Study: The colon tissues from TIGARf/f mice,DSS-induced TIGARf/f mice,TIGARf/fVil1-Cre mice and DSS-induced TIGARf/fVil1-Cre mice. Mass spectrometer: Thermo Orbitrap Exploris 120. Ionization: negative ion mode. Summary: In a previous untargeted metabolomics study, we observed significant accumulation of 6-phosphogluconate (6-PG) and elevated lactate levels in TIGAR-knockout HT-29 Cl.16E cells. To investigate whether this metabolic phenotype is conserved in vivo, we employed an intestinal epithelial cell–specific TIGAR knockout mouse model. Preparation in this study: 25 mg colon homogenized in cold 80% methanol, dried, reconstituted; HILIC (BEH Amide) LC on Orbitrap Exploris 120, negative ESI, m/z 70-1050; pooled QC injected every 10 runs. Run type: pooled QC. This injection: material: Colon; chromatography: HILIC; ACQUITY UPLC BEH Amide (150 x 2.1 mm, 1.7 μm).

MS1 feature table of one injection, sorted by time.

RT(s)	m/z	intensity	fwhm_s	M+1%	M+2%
8	117.929	6.8e5	6	-	-
10	117.929	6.7e5	15	-	-
10	119.947	3.7e5	8	-	-
11	119.947	3.6e5	9	-	-
21	119.947	3.5e5	4	-	-
25	119.017	4.1e5	8	-	-
27	117.929	6.5e5	15	-	-
27	119.947	3.3e5	5	-	-
29	119.947	3.2e5	3	-	-
33	119.017	4.4e5	7	-	-
33	119.947	3.3e5	4	-	-
35	119.947	3.1e5	2	-	-
38	181.996	3.0e5	1	-	-
38	152.013	1.4e5	2	-	-
39	119.947	3.4e5	5	-	-
39	321.028	5.0e5	2	17	-
40	348.038	1.9e5	2	-	-
40	371.004	3.3e5	1	-	-
40	266.022	3.2e5	2	16	-
40	206.011	1.3e5	2	-	-
42	305.033	5.5e5	1	14	-
42	387.156	1.8e5	1	-	-
42	210.006	7.5e5	2	9	-
42	117.929	6.4e5	4	-	-
42	320.044	5.4e5	1	17	-
42	194.011	4.6e5	2	-	-
42	518.256	1.4e5	1	-	-
42	384.182	2.2e5	2	-	-
42	385.167	1.8e5	1	-	-
42	218.012	1.6e5	1	-	-
42	169.016	4.2e5	2	-	-
42	146.000	3.6e5	2	-	-
42	142.005	3.5e5	1	-	-
42	238.037	2.3e5	1	-	-
42	252.016	1.4e5	1	-	-
43	170.000	3.8e5	2	-	-
43	165.020	2.2e5	3	-	-
43	118.005	2.2e5	1	-	-
43	181.029	1.5e5	1	-	-
43	179.024	6.1e5	2	-	-
43	158.000	2.6e5	1	-	-
43	209.024	2.2e5	1	-	-
43	222.042	1.7e5	1	-	-
43	440.266	1.5e5	1	-	-
44	383.010	3.9e5	2	20	-
44	90.010	1.8e5	2	-	-
44	181.016	1.6e5	2	-	-
44	527.211	5.5e5	2	33	-
44	340.004	2.8e5	2	-	-
44	148.999	9.0e5	2	9	-
44	489.259	7.5e5	2	29	-
44	393.137	3.5e5	3	19	-
44	98.949	3.4e5	2	-	-
44	451.179	1.7e5	1	-	-
44	187.026	1.7e5	2	-	-
44	227.003	1.4e5	1	-	-
45	105.989	2.7e5	1	-	-
45	79.957	9.6e5	3	-	-
45	210.994	4.7e5	3	-	-
45	117.929	6.2e5	4	-	-
45	239.067	2.5e5	2	-	-
46	112.999	1.8e5	2	-	-
46	94.005	2.0e5	2	-	-
46	395.100	1.7e5	2	-	-
46	348.038	3.3e5	1	-	-
46	285.117	2.6e5	1	-	-
46	217.976	1.6e5	2	-	-
46	659.269	1.4e5	3	47	-
47	202.966	8.7e5	1	-	-
47	123.009	7.3e5	1	-	-
47	341.179	2.0e5	2	-	-
47	465.340	1.4e5	2	-	-
47	489.277	1.1e6	2	30	-
47	185.010	2.9e5	3	-	-
47	351.038	2.5e5	2	-	-
47	267.064	1.3e5	1	-	-
47	88.970	6.6e5	1	-	-
48	115.981	3.8e5	1	-	-
48	226.037	1.8e5	1	-	-
48	93.009	4.3e5	2	-	-
48	204.981	2.8e5	3	-	-
48	234.984	3.0e5	1	-	-
48	183.013	2.8e5	2	-	-
48	331.104	3.3e5	2	-	-
48	439.286	1.8e5	5	31	-
49	393.987	3.1e5	2	-	-
49	282.135	2.3e5	2	-	-
49	211.036	1.9e5	2	-	-
49	229.054	1.9e5	2	-	-
49	152.976	1.6e5	2	-	-
49	109.029	4.2e5	1	-	-
49	200.986	3.5e5	2	-	-
49	416.153	1.6e5	1	-	-
50	351.018	4.2e5	2	20	-
50	244.997	1.7e5	2	-	-
50	518.267	1.5e5	2	-	-
50	230.997	9.0e5	2	8	-
50	335.060	4.5e5	1	19	-
50	215.002	4.3e5	2	-	-
50	184.984	2.1e5	1	-	-
